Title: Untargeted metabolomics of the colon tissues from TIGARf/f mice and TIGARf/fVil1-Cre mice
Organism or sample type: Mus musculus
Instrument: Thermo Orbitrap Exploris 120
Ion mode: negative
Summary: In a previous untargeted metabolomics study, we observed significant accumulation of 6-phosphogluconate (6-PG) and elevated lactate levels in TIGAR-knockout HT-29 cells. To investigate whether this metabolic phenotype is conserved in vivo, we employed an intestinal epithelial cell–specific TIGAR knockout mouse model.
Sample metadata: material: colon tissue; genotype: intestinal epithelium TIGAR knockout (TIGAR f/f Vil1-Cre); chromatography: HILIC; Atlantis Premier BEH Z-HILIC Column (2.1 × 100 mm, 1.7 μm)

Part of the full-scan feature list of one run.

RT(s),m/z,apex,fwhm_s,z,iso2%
199,280.9970,4.2e5,3,-,-
199,179.0561,9.4e5,4,1,12
199,82.0298,9.0e5,5,-,-
199,155.9111,8.8e5,3,-,-
199,266.8039,5.1e5,4,-,-
199,181.0663,4.4e5,5,-,-
199,308.0775,4.4e5,3,-,-
200,286.0448,4.1e5,9,-,-
200,94.9251,3.4e6,5,-,-
200,208.8452,3.8e5,6,-,-
201,130.8892,3.5e6,2,-,-
201,163.0612,2.7e6,1,-,-
201,167.0211,1.1e6,2,-,-
201,475.1100,5.2e5,5,-,-
201,217.0533,2.2e6,4,-,-
201,181.0765,5.0e5,6,-,-
201,162.0561,5.4e5,3,-,-
201,190.0721,3.7e5,3,-,-
202,129.0194,3.5e6,3,-,-
202,100.0768,2.1e6,2,-,-
202,187.0419,2.0e6,5,-,-
202,183.0760,1.1e6,6,-,-
202,381.0841,9.1e5,7,-,-
202,200.0387,4.7e5,5,-,-
202,264.0773,3.9e5,8,-,-
202,133.0143,4.8e5,5,-,-
202,387.0724,4.2e5,4,-,-
202,184.0464,8.3e5,4,-,-
202,103.0401,5.5e5,9,-,-
202,144.0666,3.7e6,1,-,-
203,162.8391,3.1e6,4,-,-
203,110.9758,1.5e6,7,-,-
203,82.9610,5.3e5,6,-,-
203,360.0709,7.4e5,4,-,-
203,112.9224,6.8e5,3,-,-
203,115.0401,3.8e5,2,-,-
203,94.9250,3.5e6,1,-,-
203,101.0244,3.4e6,9,-,-
203,265.0736,1.8e6,6,-,-
203,201.0709,1.7e6,5,-,-
